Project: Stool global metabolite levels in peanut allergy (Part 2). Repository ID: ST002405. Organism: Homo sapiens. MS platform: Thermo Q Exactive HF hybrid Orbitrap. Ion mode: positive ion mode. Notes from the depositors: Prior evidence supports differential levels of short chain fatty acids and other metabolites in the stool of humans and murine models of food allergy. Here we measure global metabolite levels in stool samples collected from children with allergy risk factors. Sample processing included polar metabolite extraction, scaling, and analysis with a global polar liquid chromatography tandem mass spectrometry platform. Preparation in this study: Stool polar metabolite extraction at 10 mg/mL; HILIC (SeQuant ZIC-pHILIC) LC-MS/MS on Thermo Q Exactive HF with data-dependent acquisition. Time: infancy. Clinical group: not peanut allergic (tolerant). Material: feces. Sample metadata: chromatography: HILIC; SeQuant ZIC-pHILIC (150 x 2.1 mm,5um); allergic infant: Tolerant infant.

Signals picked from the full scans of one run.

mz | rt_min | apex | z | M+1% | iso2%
192.0865 | 11.44 | 3.1e5 | - | - | -
256.0937 | 11.44 | 3.1e5 | 1 | 9 | -
189.1700 | 11.44 | 2.4e5 | - | - | -
219.0983 | 11.44 | 2.4e5 | - | - | -
171.1496 | 11.44 | 2.4e5 | - | - | -
86.0970 | 11.44 | 2.1e5 | - | - | -
146.6533 | 11.44 | 1.4e5 | - | - | -
251.0355 | 11.47 | 8.6e5 | - | - | -
127.0256 | 11.47 | 4.7e5 | - | - | -
128.0710 | 11.47 | 1.8e5 | - | - | -
101.0712 | 11.47 | 1.6e5 | - | - | -
147.0451 | 11.49 | 7.2e5 | - | - | -
152.1284 | 11.49 | 5.9e5 | - | - | -
101.0715 | 11.49 | 4.9e5 | - | - | -
144.9822 | 11.49 | 4.1e5 | - | - | -
226.0701 | 11.49 | 3.6e5 | 1 | 9 | -
256.0913 | 11.49 | 3.4e5 | 1 | 8 | -
171.1131 | 11.49 | 3.3e5 | - | - | -
104.0712 | 11.49 | 3.3e5 | - | - | -
229.1303 | 11.49 | 2.5e5 | - | - | -
238.0928 | 11.49 | 2.5e5 | - | - | -
189.0775 | 11.49 | 2.1e5 | - | - | -
166.0865 | 11.49 | 2.0e5 | - | - | -
169.1338 | 11.49 | 1.3e5 | - | - | -
286.1520 | 11.49 | 1.3e5 | - | - | -
114.0918 | 11.52 | 6.9e5 | - | - | -
148.0731 | 11.52 | 5.2e5 | - | - | -
84.0814 | 11.52 | 4.5e5 | - | - | -
226.1276 | 11.52 | 3.2e5 | - | - | -
213.0991 | 11.52 | 2.6e5 | - | - | -
226.0718 | 11.52 | 2.4e5 | 1 | 14 | -
123.0408 | 11.52 | 2.2e5 | - | - | -
220.0823 | 11.52 | 2.1e5 | - | - | -
145.1339 | 11.52 | 1.4e5 | - | - | -
120.1023 | 11.52 | 1.4e5 | - | - | -
169.0586 | 11.54 | 6.8e5 | - | - | -
203.0527 | 11.54 | 4.2e5 | - | - | -
466.1587 | 11.54 | 2.3e5 | 1 | 36 | -
130.0228 | 11.54 | 2.3e5 | - | - | -
220.0804 | 11.54 | 2.2e5 | - | - | -
267.0958 | 11.54 | 2.1e5 | - | - | -
129.1027 | 11.54 | 1.8e5 | - | - | -
130.0867 | 11.54 | 1.7e5 | - | - | -
206.1012 | 11.54 | 1.6e5 | - | - | -
202.0704 | 11.54 | 1.6e5 | - | - | -
219.0963 | 11.54 | 1.5e5 | - | - | -
180.0328 | 11.54 | 1.4e5 | - | - | -
303.1359 | 11.54 | 1.3e5 | - | - | -
164.0673 | 11.56 | 2.8e5 | - | - | -
89.1080 | 11.56 | 2.3e5 | - | - | -
274.1406 | 11.56 | 1.8e5 | - | - | -
274.1042 | 11.56 | 1.5e5 | - | - | -
160.1086 | 11.56 | 1.4e5 | - | - | -
241.1304 | 11.56 | 1.3e5 | - | - | -
147.1089 | 11.59 | 8.2e5 | - | - | -
173.0924 | 11.59 | 3.8e5 | - | - | -
466.1637 | 11.59 | 2.5e5 | 1 | 32 | -
189.1708 | 11.59 | 2.4e5 | - | - | -
129.0665 | 11.59 | 1.6e5 | - | - | -
127.0869 | 11.59 | 1.6e5 | - | - | -
203.0532 | 11.61 | 4.8e5 | - | - | -
171.1131 | 11.61 | 2.6e5 | - | - | -
267.0984 | 11.61 | 2.2e5 | - | - | -
270.0647 | 11.61 | 1.9e5 | - | - | -
494.1958 | 11.61 | 1.6e5 | - | - | -
214.0918 | 11.61 | 1.3e5 | - | - | -
84.0814 | 11.63 | 4.0e5 | - | - | -
318.1306 | 11.63 | 1.8e5 | - | - | -
342.1407 | 11.63 | 1.6e5 | - | - | -
337.2102 | 11.63 | 1.6e5 | - | - | -
311.0966 | 11.63 | 1.6e5 | - | - | -
337.2137 | 11.63 | 1.3e5 | - | - | -
351.1777 | 11.65 | 3.7e5 | 1 | 31 | -
244.1665 | 11.65 | 2.8e5 | - | - | -
206.1028 | 11.65 | 2.8e5 | - | - | -
273.0761 | 11.65 | 2.7e5 | - | - | -
117.0661 | 11.65 | 2.4e5 | - | - | -
215.0699 | 11.65 | 1.3e5 | - | - | -
276.1199 | 11.68 | 4.3e5 | - | - | -
144.9824 | 11.68 | 3.5e5 | - | - | -
117.0665 | 11.68 | 2.9e5 | - | - | -
435.1253 | 11.68 | 2.4e5 | - | - | -
171.1135 | 11.68 | 2.3e5 | - | - | -
204.0874 | 11.68 | 2.3e5 | - | - | -
130.0767 | 11.68 | 2.2e5 | - | - | -
90.0918 | 11.68 | 2.0e5 | - | - | -
133.0804 | 11.68 | 1.8e5 | - | - | -
166.0867 | 11.68 | 1.6e5 | - | - | -
231.1080 | 11.68 | 1.3e5 | - | - | -
275.1585 | 11.68 | 1.3e5 | - | - | -
301.1408 | 11.68 | 1.3e5 | - | - | -
115.0870 | 11.68 | 1.3e5 | - | - | -
351.1739 | 11.71 | 5.4e5 | - | - | -
133.0611 | 11.71 | 5.3e5 | - | - | -
266.1066 | 11.71 | 3.4e5 | - | - | -
290.1889 | 11.71 | 2.7e5 | - | - | -
217.1918 | 11.71 | 2.6e5 | - | - | -
148.1253 | 11.71 | 2.5e5 | - | - | -
148.0414 | 11.71 | 2.3e5 | - | - | -
147.6665 | 11.71 | 1.9e5 | - | - | -
333.1649 | 11.71 | 1.7e5 | - | - | -
116.0713 | 11.71 | 1.7e5 | - | - | -
148.4560 | 11.71 | 1.6e5 | - | - | -
146.9811 | 11.71 | 1.3e5 | - | - | -
285.1562 | 11.71 | 1.3e5 | - | - | -
90.0399 | 11.74 | 8.2e5 | - | - | -
90.0708 | 11.74 | 6.6e5 | - | - | -
170.0426 | 11.74 | 4.7e5 | - | - | -
264.0403 | 11.74 | 4.6e5 | - | - | -
147.6328 | 11.74 | 4.5e5 | - | - | -
276.1176 | 11.74 | 3.4e5 | - | - | -
162.0763 | 11.74 | 3.2e5 | - | - | -
435.1295 | 11.74 | 2.9e5 | - | - | -
333.1781 | 11.74 | 2.7e5 | - | - | -
158.0449 | 11.74 | 1.7e5 | - | - | -
301.1440 | 11.74 | 1.6e5 | - | - | -
85.0290 | 11.74 | 1.6e5 | - | - | -
270.0652 | 11.74 | 1.5e5 | - | - | -
89.8527 | 11.74 | 1.5e5 | - | - | -
258.1449 | 11.74 | 1.4e5 | - | - | -
177.1000 | 11.74 | 1.4e5 | - | - | -
107.8879 | 11.74 | 1.3e5 | - | - | -
373.1596 | 11.74 | 1.3e5 | - | - | -
204.1350 | 11.76 | 4.7e5 | - | - | -
118.1092 | 11.76 | 4.1e5 | - | - | -
217.1900 | 11.76 | 2.4e5 | - | - | -
131.0344 | 11.76 | 2.4e5 | - | - | -
233.0759 | 11.76 | 2.2e5 | - | - | -
342.1378 | 11.76 | 1.8e5 | - | - | -
318.1276 | 11.76 | 1.5e5 | - | - | -
176.0609 | 11.76 | 1.4e5 | - | - | -
295.1119 | 11.76 | 1.3e5 | - | - | -
142.1231 | 11.79 | 5.5e5 | - | - | -
101.0789 | 11.79 | 4.2e5 | - | - | -
233.0775 | 11.79 | 3.4e5 | - | - | -
292.0860 | 11.79 | 2.9e5 | - | - | -
147.6345 | 11.79 | 2.3e5 | - | - | -
266.1044 | 11.79 | 2.2e5 | - | - | -
148.4885 | 11.79 | 1.9e5 | - | - | -
91.0525 | 11.79 | 1.9e5 | - | - | -
249.1086 | 11.79 | 1.7e5 | - | - | -
354.2830 | 11.79 | 1.6e5 | - | - | -
134.0444 | 11.79 | 1.5e5 | - | - | -
90.0646 | 11.79 | 1.3e5 | - | - | -
90.0710 | 11.82 | 7.3e5 | - | - | -
90.0404 | 11.82 | 7.0e5 | - | - | -
204.1333 | 11.82 | 4.7e5 | - | - | -
162.0764 | 11.82 | 3.6e5 | - | - | -
190.0716 | 11.82 | 3.3e5 | - | - | -
292.0831 | 11.82 | 3.2e5 | - | - | -
261.1542 | 11.82 | 2.5e5 | - | - | -
204.1794 | 11.82 | 2.4e5 | - | - | -
333.1750 | 11.82 | 2.2e5 | - | - | -
437.1902 | 11.82 | 2.1e5 | - | - | -
593.3475 | 11.82 | 1.6e5 | - | - | -
114.0918 | 11.84 | 4.0e5 | - | - | -
265.1146 | 11.84 | 3.5e5 | - | - | -
258.1547 | 11.84 | 3.5e5 | - | - | -
118.0393 | 11.84 | 3.4e5 | - | - | -
261.1568 | 11.84 | 2.7e5 | - | - | -
134.0815 | 11.84 | 2.5e5 | - | - | -
261.1806 | 11.84 | 1.7e5 | - | - | -
118.1325 | 11.87 | 4.0e5 | - | - | -
399.2231 | 11.87 | 2.1e5 | - | - | -
192.0243 | 11.87 | 1.9e5 | - | - | -
86.3644 | 11.87 | 1.4e5 | - | - | -
104.0902 | 11.87 | 1.4e5 | - | - | -
434.3526 | 11.87 | 1.3e5 | - | - | -
329.1755 | 11.90 | 4.6e5 | - | - | -
285.1184 | 11.90 | 2.0e5 | - | - | -
107.8789 | 11.90 | 1.4e5 | - | - | -
135.1019 | 11.92 | 5.1e5 | - | - | -
117.7819 | 11.92 | 4.7e5 | 3 | 22 | -
123.0405 | 11.92 | 4.3e5 | - | - | -
258.1573 | 11.92 | 3.6e5 | - | - | -
117.7831 | 11.92 | 3.4e5 | 3 | 31 | -
118.3911 | 11.92 | 3.3e5 | - | - | -
76.0400 | 11.95 | 8.8e5 | - | - | -
83.0498 | 11.95 | 5.4e5 | - | - | -
282.1167 | 11.95 | 3.5e5 | - | - | -
100.0942 | 11.95 | 3.0e5 | - | - | -
118.1028 | 11.95 | 2.8e5 | - | - | -
118.0687 | 11.95 | 2.4e5 | - | - | -
82.0657 | 11.95 | 1.8e5 | - | - | -
118.1332 | 11.98 | 4.5e5 | - | - | -
118.0996 | 11.98 | 4.5e5 | - | - | -
118.0734 | 11.98 | 4.4e5 | - | - | -
300.3382 | 11.98 | 4.3e5 | - | - | -
139.0555 | 11.98 | 2.8e5 | - | - | -
300.3450 | 11.98 | 2.5e5 | - | - | -
203.1130 | 11.98 | 2.1e5 | - | - | -
128.0709 | 11.98 | 1.6e5 | - | - | -
134.0728 | 11.98 | 1.4e5 | - | - | -
154.0748 | 11.98 | 1.4e5 | - | - | -
77.9460 | 11.98 | 1.4e5 | - | - | -
86.3665 | 11.98 | 1.3e5 | - | - | -
329.1721 | 12.00 | 4.7e5 | 1 | 14 | -
282.1197 | 12.00 | 3.2e5 | - | - | -
203.1145 | 12.00 | 3.2e5 | - | - | -
100.0584 | 12.00 | 2.4e5 | - | - | -
